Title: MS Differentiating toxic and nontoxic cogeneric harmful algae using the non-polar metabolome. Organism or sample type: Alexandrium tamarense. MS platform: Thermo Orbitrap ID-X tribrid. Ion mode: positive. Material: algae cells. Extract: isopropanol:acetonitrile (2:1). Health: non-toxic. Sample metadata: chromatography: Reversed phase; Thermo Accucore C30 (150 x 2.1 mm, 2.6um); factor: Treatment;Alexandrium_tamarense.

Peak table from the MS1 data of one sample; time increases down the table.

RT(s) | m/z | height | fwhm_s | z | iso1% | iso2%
44 | 223.989 | 2.4e6 | 2 | 1 | 24 | 30
44 | 243.020 | 3.7e5 | 3 | - | - | -
44 | 242.000 | 1.9e6 | 3 | 1 | 25 | 32
44 | 254.987 | 1.6e6 | 2 | 1 | 14 | 50
44 | 274.018 | 1.4e6 | 2 | 1 | 22 | 39
44 | 265.016 | 1.2e6 | 3 | 1 | 21 | -
44 | 284.047 | 1.2e6 | 3 | 1 | 26 | 33
44 | 231.971 | 7.2e5 | 2 | - | - | -
44 | 152.036 | 6.7e5 | 3 | - | - | -
44 | 263.989 | 6.4e5 | 2 | - | - | -
44 | 252.144 | 6.0e5 | 4 | - | - | -
44 | 261.031 | 5.8e5 | 3 | 1 | 26 | 37
44 | 166.086 | 5.8e5 | 4 | - | - | -
44 | 171.067 | 5.4e5 | 3 | - | - | -
44 | 157.058 | 5.2e5 | 3 | - | - | -
44 | 337.969 | 5.0e5 | 3 | - | - | -
44 | 592.874 | 4.9e5 | 4 | - | - | -
44 | 152.071 | 4.7e5 | 5 | - | - | -
44 | 179.074 | 4.1e5 | 7 | - | - | -
44 | 193.089 | 4.0e5 | 4 | - | - | -
44 | 213.960 | 3.9e5 | 2 | - | - | -
44 | 250.950 | 3.3e5 | 3 | - | - | -
44 | 233.968 | 3.3e5 | 2 | - | - | -
44 | 503.654 | 3.2e5 | 5 | 3 | 69 | -
45 | 202.180 | 1.5e6 | 4 | 1 | 12 | -
45 | 174.149 | 1.3e6 | 4 | 1 | 14 | -
45 | 245.113 | 1.0e6 | 4 | 1 | 14 | -
45 | 680.424 | 9.9e5 | 4 | 2 | 79 | -
45 | 160.133 | 9.7e5 | 4 | - | - | -
45 | 702.438 | 9.6e5 | 4 | 2 | 71 | -
45 | 570.359 | 7.9e5 | 4 | 2 | 56 | -
45 | 244.958 | 7.8e5 | 3 | - | - | -
45 | 746.464 | 7.1e5 | 3 | 2 | 71 | -
45 | 181.108 | 6.7e5 | 4 | - | - | -
45 | 190.056 | 6.4e5 | 3 | - | - | -
45 | 265.986 | 6.2e5 | 2 | - | - | -
45 | 724.451 | 6.2e5 | 4 | 2 | 69 | -
45 | 246.955 | 5.7e5 | 2 | - | - | -
45 | 227.139 | 5.6e5 | 4 | - | - | -
45 | 160.037 | 5.2e5 | 3 | - | - | -
45 | 203.022 | 5.1e5 | 3 | - | - | -
45 | 171.149 | 4.3e5 | 5 | - | - | -
45 | 213.091 | 2.8e6 | 6 | 1 | 13 | 16
45 | 171.044 | 2.6e6 | 6 | 1 | 14 | 11
45 | 184.032 | 2.5e6 | 2 | - | - | -
45 | 180.102 | 1.7e6 | 4 | 1 | 12 | -
45 | 636.398 | 1.4e6 | 4 | 2 | 46 | -
45 | 481.262 | 1.3e6 | 3 | 1 | 20 | -
45 | 569.314 | 1.1e6 | 3 | 1 | 29 | -
45 | 298.012 | 1.1e6 | 2 | - | - | -
45 | 285.025 | 1.0e6 | 3 | 1 | 21 | 23
45 | 614.385 | 8.9e5 | 4 | 2 | 64 | -
45 | 186.029 | 7.6e5 | 2 | - | - | -
45 | 203.062 | 7.5e5 | 2 | - | - | -
45 | 196.008 | 7.0e5 | 2 | - | - | -
45 | 657.367 | 6.7e5 | 4 | - | - | -
45 | 467.301 | 6.6e5 | 4 | - | - | -
45 | 379.249 | 6.1e5 | 6 | - | - | -
45 | 300.009 | 5.4e5 | 2 | - | - | -
45 | 701.393 | 5.2e5 | 3 | - | - | -
45 | 317.043 | 4.4e5 | 2 | - | - | -
45 | 504.320 | 3.6e5 | 5 | - | - | -
45 | 555.354 | 3.2e5 | 5 | - | - | -
46 | 349.183 | 2.2e6 | 3 | 1 | 14 | -
46 | 784.490 | 2.1e6 | 4 | 1 | 40 | 9
46 | 393.210 | 1.6e6 | 3 | 1 | 14 | -
46 | 305.157 | 1.6e6 | 3 | 1 | 12 | -
46 | 525.288 | 1.5e6 | 3 | 1 | 18 | -
46 | 437.236 | 1.4e6 | 3 | 1 | 24 | -
46 | 828.516 | 1.3e6 | 4 | 1 | 45 | 10
46 | 658.411 | 1.0e6 | 4 | 2 | 69 | -
46 | 308.041 | 9.7e5 | 3 | 1 | 25 | 36
46 | 267.014 | 8.9e5 | 3 | - | - | -
46 | 613.341 | 8.8e5 | 3 | 1 | 34 | -
46 | 592.372 | 8.8e5 | 4 | - | - | -
46 | 872.542 | 8.6e5 | 4 | 1 | 46 | -
46 | 916.569 | 8.2e5 | 4 | 1 | 38 | -
46 | 401.262 | 7.7e5 | 4 | 2 | 52 | -
46 | 423.275 | 6.8e5 | 4 | 2 | 43 | -
46 | 445.288 | 6.4e5 | 4 | 2 | 45 | -
46 | 541.262 | 5.2e5 | 3 | - | - | -
46 | 261.131 | 5.0e5 | 3 | - | - | -
46 | 548.346 | 5.0e5 | 4 | 2 | 61 | -
46 | 533.340 | 5.0e5 | 6 | 2 | 57 | -
46 | 155.031 | 5.0e5 | 3 | - | - | -
46 | 511.327 | 4.9e5 | 6 | 2 | 49 | -
46 | 489.314 | 4.8e5 | 5 | 2 | 50 | -
46 | 459.279 | 4.5e5 | 3 | - | - | -
46 | 335.002 | 4.4e5 | 3 | - | - | -
46 | 247.064 | 4.4e5 | 2 | - | - | -
46 | 960.595 | 4.3e5 | 4 | 1 | 43 | -
46 | 768.477 | 4.2e5 | 4 | 1 | 44 | -
46 | 294.170 | 3.9e5 | 5 | - | - | -
46 | 526.333 | 3.6e5 | 4 | 2 | 63 | -
46 | 380.994 | 3.5e5 | 3 | - | - | -
46 | 629.315 | 3.4e5 | 3 | - | - | -
46 | 173.448 | 3.3e5 | 4 | - | - | -
46 | 324.973 | 3.3e5 | 3 | - | - | -
46 | 518.329 | 3.3e5 | 3 | - | - | -
46 | 1004.621 | 3.2e5 | 4 | - | - | -
